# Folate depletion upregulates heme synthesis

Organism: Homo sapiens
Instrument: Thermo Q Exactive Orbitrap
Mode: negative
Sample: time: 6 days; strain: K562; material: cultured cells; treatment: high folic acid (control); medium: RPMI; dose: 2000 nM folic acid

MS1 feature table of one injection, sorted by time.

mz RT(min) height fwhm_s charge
225.052 2.18 1.6e5 15 -
334.077 2.18 1.3e5 9 -
396.093 2.18 1.1e5 13 -
270.024 2.18 1.1e5 6 -
301.020 2.18 1.0e5 13 -
333.091 2.21 7.8e5 8 -
319.067 2.21 6.0e5 10 1
159.030 2.21 5.6e5 13 -
226.072 2.21 4.5e5 16 -
195.030 2.21 4.3e5 11 -
225.040 2.21 3.4e5 10 -
339.072 2.21 3.2e5 9 -
360.094 2.21 2.7e5 9 -
317.042 2.21 2.6e5 6 -
237.051 2.21 2.5e5 7 -
254.697 2.21 2.5e5 10 -
113.012 2.21 2.1e5 11 -
313.067 2.21 2.0e5 6 -
297.073 2.21 1.8e5 13 -
348.093 2.21 1.8e5 10 -
359.062 2.21 1.6e5 28 -
369.094 2.21 1.6e5 17 -
353.062 2.21 1.5e5 20 -
300.158 2.21 1.4e5 7 -
239.067 2.21 1.4e5 16 -
372.093 2.21 1.4e5 27 -
351.083 2.21 1.4e5 32 -
348.057 2.21 1.3e5 7 -
269.041 2.21 1.3e5 4 -
503.104 2.21 1.2e5 10 -
241.084 2.21 1.2e5 6 -
313.104 2.21 1.2e5 6 -
365.073 2.21 1.1e5 11 -
310.093 2.21 1.1e5 17 -
378.241 2.21 1.1e5 11 -
344.035 2.21 1.1e5 8 -
127.040 2.21 1.0e5 15 -
267.026 2.21 9.9e4 6 -
383.109 2.21 9.5e4 9 -
471.077 2.21 8.6e4 11 -
360.057 2.23 8.5e5 6 1
344.062 2.23 7.3e5 16 1
331.067 2.23 4.2e5 22 -
222.041 2.23 2.8e5 12 -
309.073 2.23 2.5e5 13 -
376.088 2.23 2.5e5 13 -
354.047 2.23 2.4e5 13 -
325.104 2.23 2.1e5 7 -
284.077 2.23 1.7e5 21 -
240.087 2.23 1.4e5 7 -
277.046 2.23 1.4e5 10 -
359.109 2.23 1.2e5 9 -
263.067 2.23 1.0e5 11 -
387.104 2.23 9.1e4 9 -
272.077 2.25 7.9e5 11 1
289.119 2.25 7.5e5 5 -
378.044 2.25 6.6e5 6 1
192.049 2.25 6.4e5 9 -
300.072 2.25 6.4e5 8 1
195.989 2.25 6.3e5 11 -
232.046 2.25 6.1e5 23 -
207.012 2.25 5.5e5 9 -
262.578 2.25 5.5e5 5 -
407.083 2.25 5.4e5 9 1
265.046 2.25 5.3e5 6 -
202.035 2.25 5.2e5 11 -
213.040 2.25 5.1e5 13 -
340.104 2.25 4.7e5 9 -
305.051 2.25 4.1e5 14 -
171.103 2.25 3.9e5 13 -
124.040 2.25 3.9e5 17 -
377.072 2.25 3.9e5 8 1
372.057 2.25 3.7e5 19 -
290.051 2.25 3.6e5 6 -
128.035 2.25 3.5e5 15 -
187.097 2.25 3.3e5 6 -
242.030 2.25 3.2e5 18 -
192.030 2.25 3.0e5 6 -
373.089 2.25 3.0e5 6 -
236.020 2.25 2.8e5 5 -
221.066 2.25 2.7e5 25 -
304.067 2.25 2.7e5 19 -
343.078 2.25 2.5e5 7 -
181.062 2.25 2.4e5 15 -
311.088 2.25 2.4e5 12 -
285.073 2.25 2.3e5 6 -
223.036 2.25 2.3e5 5 -
139.040 2.25 2.1e5 9 -
403.098 2.25 1.9e5 6 -
185.057 2.25 1.9e5 13 -
327.083 2.25 1.9e5 13 -
445.098 2.25 1.8e5 11 -
415.052 2.25 1.7e5 14 -
367.078 2.25 1.7e5 26 -
245.129 2.25 1.7e5 5 -
131.035 2.25 1.6e5 19 -
208.061 2.25 1.6e5 15 -
289.020 2.25 1.6e5 22 -
255.062 2.25 1.6e5 10 -
401.084 2.25 1.6e5 6 -
249.051 2.25 1.5e5 13 -
397.089 2.25 1.5e5 21 -
401.072 2.25 1.5e5 6 -
353.099 2.25 1.4e5 20 -
344.099 2.25 1.4e5 6 -
329.099 2.25 1.4e5 6 -
251.019 2.25 1.4e5 4 -
430.099 2.25 1.4e5 11 -
293.041 2.25 1.3e5 12 -
246.062 2.25 1.3e5 9 -
379.078 2.25 1.3e5 9 -
323.107 2.25 1.3e5 4 -
413.084 2.25 1.2e5 11 -
303.051 2.25 1.2e5 11 -
293.150 2.25 1.1e5 6 -
428.131 2.25 1.0e5 6 -
357.083 2.25 9.3e4 13 -
429.628 2.25 8.7e4 9 -
368.110 2.25 8.6e4 9 -
458.094 2.25 8.5e4 24 -
423.104 2.25 8.2e4 4 -
345.094 2.25 8.2e4 9 -
234.062 2.27 5.1e5 16 -
256.082 2.27 2.1e5 18 -
363.083 2.27 1.1e5 9 -
271.057 2.27 1.1e5 9 -
443.094 2.27 1.1e5 17 -
417.115 2.27 9.2e4 13 -
402.104 2.29 4.6e5 18 -
155.035 2.29 3.5e5 13 -
200.963 2.29 3.1e5 6 -
293.078 2.29 3.0e5 11 -
384.094 2.29 2.8e5 14 -
267.062 2.29 2.8e5 28 -
271.009 2.29 2.5e5 9 -
334.094 2.29 2.0e5 17 -
185.045 2.29 1.9e5 17 -
303.017 2.29 1.9e5 11 -
125.996 2.29 1.9e5 21 -
373.077 2.29 1.8e5 12 -
295.046 2.29 1.7e5 7 -
153.019 2.29 1.6e5 19 -
357.094 2.29 1.6e5 9 -
315.083 2.29 1.5e5 10 -
261.061 2.29 1.2e5 17 -
331.078 2.29 1.2e5 10 -
306.073 2.29 1.1e5 6 -
225.113 2.29 1.1e5 9 -
195.041 2.29 9.9e4 9 -
371.110 2.29 9.1e4 9 -
303.021 2.29 8.7e4 11 -
329.062 2.29 8.4e4 6 -
188.028 2.32 4.1e5 15 -
341.099 2.32 3.4e5 12 1
201.115 2.32 3.3e5 9 -
142.014 2.32 2.5e5 26 -
307.126 2.32 1.6e5 10 -
241.048 2.32 1.5e5 12 -
385.088 2.32 1.3e5 30 -
301.112 2.32 8.3e4 13 -
108.009 2.36 6.5e5 15 -
122.025 2.36 4.1e5 17 -
299.060 2.36 2.7e5 18 -
84.009 2.36 2.7e5 11 -
150.019 2.36 2.6e5 19 -
142.027 2.36 2.2e5 13 -
722.515 2.36 1.1e5 11 -
361.041 2.36 1.0e5 13 -
121.041 2.39 8.4e5 13 -
111.009 2.39 8.2e5 21 -
143.035 2.39 4.6e5 30 -
201.024 2.39 4.5e5 11 -
201.118 2.39 4.1e5 9 -
201.058 2.39 3.1e5 15 -
213.051 2.39 3.0e5 24 -
274.028 2.39 1.8e5 9 -
325.031 2.39 1.7e5 10 -
90.971 2.39 1.7e5 17 -
242.103 2.39 1.1e5 15 -
155.046 2.39 1.1e5 15 -
263.067 2.39 8.7e4 11 -
250.145 2.39 8.6e4 9 -
280.082 2.39 8.2e4 13 -
194.009 2.43 4.4e5 19 -
217.035 2.43 3.1e5 21 -
130.998 2.43 2.2e5 30 -
218.067 2.43 2.0e5 17 -
201.008 2.43 1.6e5 11 -
164.035 2.43 1.6e5 21 -
87.045 2.43 1.3e5 15 -
149.035 2.43 1.2e5 13 -
764.567 2.43 1.2e5 17 -
716.526 2.43 1.1e5 11 -
282.910 2.43 9.8e4 4 -
315.055 2.43 9.2e4 26 -
235.036 2.43 8.8e4 17 -
190.975 2.46 5.9e5 9 -
172.991 2.46 5.6e5 9 -
183.030 2.46 3.0e5 26 -
231.014 2.46 2.9e5 13 -
311.052 2.46 2.4e5 18 1
259.009 2.46 2.3e5 13 -
173.057 2.46 2.3e5 9 -
255.062 2.46 2.1e5 25 -
75.009 2.46 1.6e5 17 -
192.972 2.46 1.6e5 9 -
115.003 2.46 1.5e5 13 -
96.977 2.46 1.4e5 11 -
341.063 2.46 1.3e5 17 -
115.040 2.46 1.0e5 9 -
179.046 2.46 9.8e4 11 -
743.545 2.46 9.6e4 9 -
126.056 2.46 9.1e4 9 -
292.039 2.46 8.3e4 9 -
348.065 2.48 9.3e4 15 -
196.061 2.50 7.6e5 17 -
239.020 2.50 7.0e5 12 1
314.051 2.50 5.8e5 26 -
231.051 2.50 4.6e5 16 -
300.109 2.50 4.5e5 24 -
123.020 2.50 3.4e5 15 -
300.036 2.50 3.2e5 29 -
318.083 2.50 2.8e5 19 1
166.038 2.50 2.6e5 11 -
180.030 2.50 2.5e5 17 -
281.041 2.50 2.4e5 14 -
355.067 2.50 2.3e5 13 -
151.003 2.50 2.0e5 11 -
390.068 2.50 2.0e5 15 -
248.973 2.50 1.5e5 29 -
266.030 2.50 1.4e5 48 -
195.041 2.50 1.3e5 9 -
313.020 2.50 1.1e5 12 -
301.020 2.50 1.0e5 13 -
151.040 2.50 9.5e4 9 -
406.099 2.52 4.9e5 22 -
244.082 2.52 3.6e5 18 -
381.067 2.52 9.6e4 19 -
154.051 2.54 3.0e5 32 -
73.029 2.54 2.4e5 21 -
95.980 2.54 1.8e5 86 -
171.012 2.54 1.6e5 11 -
125.072 2.54 1.2e5 9 -
299.088 2.54 1.1e5 13 -
171.103 2.54 1.0e5 17 -
170.009 2.54 9.4e4 13 -
184.061 2.54 9.0e4 9 -
297.025 2.57 7.0e5 11 1
311.041 2.57 2.9e5 14 -
275.056 2.57 1.7e5 10 -
251.031 2.57 1.5e5 13 -
804.580 2.57 1.3e5 21 -
214.048 2.57 1.2e5 9 -
275.053 2.57 1.2e5 9 -
407.102 2.57 1.2e5 15 -
237.001 2.57 8.8e4 11 -
246.061 2.59 1.7e5 26 -
152.983 2.61 6.4e5 13 -
91.022 2.61 4.8e5 13 -
330.046 2.61 4.7e5 19 -
323.062 2.61 4.1e5 19 -
125.012 2.61 2.8e5 15 -
258.098 2.61 1.9e5 12 -
373.041 2.61 1.7e5 11 -
87.009 2.61 1.4e5 32 -
246.020 2.61 1.2e5 17 -
542.095 2.61 1.1e5 9 -
173.045 2.61 1.0e5 24 -
794.556 2.61 9.9e4 9 -
235.082 2.61 8.8e4 12 -
116.959 2.61 8.7e4 21 -
362.073 2.63 2.6e5 22 -
543.059 2.63 1.4e5 13 1
175.025 2.64 4.0e5 24 -
383.062 2.64 3.8e5 13 1
371.060 2.64 3.8e5 15 -
245.050 2.64 3.2e5 13 -
339.083 2.64 3.0e5 37 -
244.929 2.64 2.9e5 5 -
186.017 2.64 2.7e5 17 -
529.063 2.64 2.6e5 7 -
245.134 2.64 2.5e5 4 -
113.024 2.64 2.3e5 43 -
459.058 2.64 2.3e5 12 -
154.998 2.64 2.3e5 17 -
126.033 2.64 1.9e5 9 -
227.031 2.64 1.9e5 24 -
257.049 2.64 1.9e5 16 -
275.028 2.64 1.5e5 11 -
321.046 2.64 1.4e5 12 -
112.988 2.64 1.4e5 11 -
214.048 2.64 1.3e5 9 -
119.035 2.64 1.2e5 9 -
88.004 2.64 1.2e5 15 -
288.043 2.64 9.0e4 6 -
213.968 2.64 8.6e4 9 -
244.994 2.64 8.2e4 13 -
280.046 2.66 1.4e5 24 -
239.140 2.66 9.1e4 9 -
261.061 2.68 7.8e5 27 -
513.049 2.68 7.6e5 13 -
364.088 2.68 5.0e5 21 -
74.025 2.68 4.4e5 19 -
206.039 2.68 4.0e5 30 -
126.019 2.68 3.3e5 24 -
271.057 2.68 3.1e5 20 -
491.067 2.68 3.0e5 10 -
155.022 2.68 2.9e5 9 -
112.040 2.68 2.1e5 11 -
146.022 2.68 1.8e5 15 -
273.073 2.68 1.5e5 16 -
96.993 2.68 1.4e5 13 -
497.054 2.68 1.1e5 13 -
83.014 2.68 1.1e5 9 -
165.041 2.68 1.1e5 26 -
227.140 2.68 9.4e4 4 -
499.053 2.70 2.6e5 10 1
308.220 2.70 1.1e5 15 -
169.062 2.71 8.0e5 15 -
141.030 2.71 5.5e5 13 -
206.991 2.71 5.0e5 15 -
357.046 2.71 4.0e5 11 1
263.041 2.71 3.8e5 13 -
318.046 2.71 2.0e5 21 -
512.085 2.71 1.4e5 13 -
306.046 2.71 1.1e5 15 -
251.067 2.71 1.0e5 8 -
385.041 2.71 1.0e5 13 -
498.058 2.71 9.6e4 11 -
240.015 2.71 9.2e4 13 -
297.037 2.71 9.0e4 10 -
365.073 2.73 1.1e5 17 -
161.009 2.75 8.3e5 15 -
138.020 2.75 7.0e5 17 -
323.088 2.75 6.3e5 17 1
154.014 2.75 5.7e5 17 -
227.020 2.75 5.6e5 18 -
332.062 2.75 5.0e5 20 1
345.046 2.75 4.9e5 17 -
76.970 2.75 4.6e5 168 -
94.030 2.75 3.6e5 13 -
134.047 2.75 3.5e5 15 -
253.046 2.75 3.0e5 30 -
98.025 2.75 3.0e5 15 -
177.077 2.75 2.5e5 11 -
245.054 2.75 2.4e5 15 -
85.029 2.75 2.3e5 47 -
357.058 2.75 2.1e5 13 -
208.061 2.75 1.9e5 9 -
239.067 2.75 1.8e5 20 -
349.077 2.75 1.6e5 17 -
113.035 2.75 1.5e5 17 -
301.020 2.75 1.4e5 17 -
402.068 2.75 1.4e5 19 -
146.046 2.75 1.3e5 13 -
514.053 2.75 1.3e5 13 -
264.072 2.75 1.2e5 9 -
306.055 2.75 1.0e5 17 -
207.039 2.75 9.6e4 11 -
361.041 2.75 8.6e4 11 -
317.070 2.75 8.4e4 4 -
82.030 2.79 5.1e5 15 -
158.046 2.79 4.3e5 15 -
197.045 2.79 3.2e5 13 -
79.006 2.79 3.0e5 13 -
204.051 2.79 2.7e5 21 -
214.072 2.79 2.6e5 19 -
235.046 2.79 2.2e5 18 -
113.012 2.79 2.0e5 11 -
203.019 2.79 1.8e5 15 -
371.026 2.79 1.7e5 11 -
193.062 2.79 1.5e5 13 -
229.054 2.79 1.2e5 15 -
394.099 2.79 1.0e5 26 -
253.035 2.79 9.0e4 17 -
166.014 2.79 8.6e4 9 -
344.099 2.79 8.1e4 11 -
233.103 2.80 1.7e5 18 -
305.051 2.82 7.0e5 16 -
302.052 2.82 5.1e5 16 -
152.035 2.82 4.3e5 15 -
109.041 2.82 3.6e5 17 -
239.056 2.82 3.3e5 12 -
114.056 2.82 2.9e5 15 -
237.052 2.82 2.5e5 19 -
319.031 2.82 2.3e5 11 -
75.009 2.82 2.1e5 15 -
110.025 2.82 1.8e5 28 -
115.040 2.82 1.7e5 17 -
191.046 2.82 1.4e5 15 -
231.039 2.82 1.3e5 15 -
309.036 2.82 1.2e5 9 -
135.056 2.82 1.2e5 28 -
142.014 2.82 1.2e5 11 -
96.977 2.82 1.2e5 15 -
144.030 2.82 1.1e5 15 -
427.099 2.82 1.1e5 6 -
155.035 2.82 9.5e4 13 -
311.088 2.82 9.3e4 11 -
351.083 2.84 3.5e5 17 1
